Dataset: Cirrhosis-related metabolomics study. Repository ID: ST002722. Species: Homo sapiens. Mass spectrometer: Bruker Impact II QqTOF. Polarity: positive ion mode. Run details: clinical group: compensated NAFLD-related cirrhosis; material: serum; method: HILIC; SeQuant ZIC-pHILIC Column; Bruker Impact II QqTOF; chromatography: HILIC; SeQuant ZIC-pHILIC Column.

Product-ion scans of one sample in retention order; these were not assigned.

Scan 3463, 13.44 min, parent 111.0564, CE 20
# Dominant [above 50% of base peak]
82.053, 83.060, 111.056

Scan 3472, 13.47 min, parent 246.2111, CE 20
# Dominant [above 50% of base peak]
88.077

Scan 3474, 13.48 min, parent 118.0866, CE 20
# Dominant [above 50% of base peak]
118.086

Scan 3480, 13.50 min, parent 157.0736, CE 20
# Dominant [above 50% of base peak]
110.071
# Major [15-50%]
83.060
# Minor [4-15%]
82.053, 93.045, 95.060, 111.073
# Trace [below 4%]
81.044

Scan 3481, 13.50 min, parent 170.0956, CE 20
# Dominant [above 50% of base peak]
96.068
# Major [15-50%]
95.060, 97.075, 109.076, 124.087, 126.102
# Minor [4-15%]
83.060

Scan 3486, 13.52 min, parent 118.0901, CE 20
# Dominant [above 50% of base peak]
118.086

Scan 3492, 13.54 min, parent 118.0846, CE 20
# Dominant [above 50% of base peak]
118.086

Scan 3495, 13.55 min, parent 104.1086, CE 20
# Dominant [above 50% of base peak]
104.107

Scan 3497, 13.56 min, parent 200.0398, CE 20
# Dominant [above 50% of base peak]
98.976

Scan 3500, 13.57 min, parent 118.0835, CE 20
# Dominant [above 50% of base peak]
118.086

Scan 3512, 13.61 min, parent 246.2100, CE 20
# Dominant [above 50% of base peak]
88.075

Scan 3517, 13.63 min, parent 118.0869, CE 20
# Dominant [above 50% of base peak]
118.086

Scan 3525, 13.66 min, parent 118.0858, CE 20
# Dominant [above 50% of base peak]
118.086

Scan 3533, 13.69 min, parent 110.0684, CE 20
# Dominant [above 50% of base peak]
82.052, 83.060, 110.071

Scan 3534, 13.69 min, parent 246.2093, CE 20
# Dominant [above 50% of base peak]
246.206
# Major [15-50%]
88.076

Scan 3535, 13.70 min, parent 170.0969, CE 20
# Dominant [above 50% of base peak]
96.068
# Major [15-50%]
95.061, 97.076, 109.077, 126.103

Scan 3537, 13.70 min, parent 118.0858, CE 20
# Dominant [above 50% of base peak]
118.086

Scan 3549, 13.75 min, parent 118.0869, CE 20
# Dominant [above 50% of base peak]
118.086

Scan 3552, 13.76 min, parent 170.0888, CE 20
# Dominant [above 50% of base peak]
96.068, 109.077, 170.092
# Major [15-50%]
95.060, 97.075, 124.087

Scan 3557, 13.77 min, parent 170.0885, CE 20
# Dominant [above 50% of base peak]
96.068
# Major [15-50%]
95.059, 97.075, 109.077, 124.087, 126.102, 170.090

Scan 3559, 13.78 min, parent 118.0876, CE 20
# Dominant [above 50% of base peak]
118.086

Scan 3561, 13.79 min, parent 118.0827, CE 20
# Dominant [above 50% of base peak]
118.087

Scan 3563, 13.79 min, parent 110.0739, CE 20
# Dominant [above 50% of base peak]
82.052, 83.060, 110.071

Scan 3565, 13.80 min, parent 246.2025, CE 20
# Dominant [above 50% of base peak]
246.205
# Major [15-50%]
88.076

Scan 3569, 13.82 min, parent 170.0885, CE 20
# Dominant [above 50% of base peak]
96.068, 170.092
# Major [15-50%]
95.060, 97.077, 109.076, 124.086, 126.103

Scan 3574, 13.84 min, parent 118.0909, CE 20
# Dominant [above 50% of base peak]
118.086

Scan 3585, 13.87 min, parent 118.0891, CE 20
# Dominant [above 50% of base peak]
118.086

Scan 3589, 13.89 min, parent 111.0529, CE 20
# Dominant [above 50% of base peak]
82.052, 111.056

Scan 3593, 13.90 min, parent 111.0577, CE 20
# Dominant [above 50% of base peak]
82.053, 83.060

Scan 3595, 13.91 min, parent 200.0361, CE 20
# Dominant [above 50% of base peak]
98.975
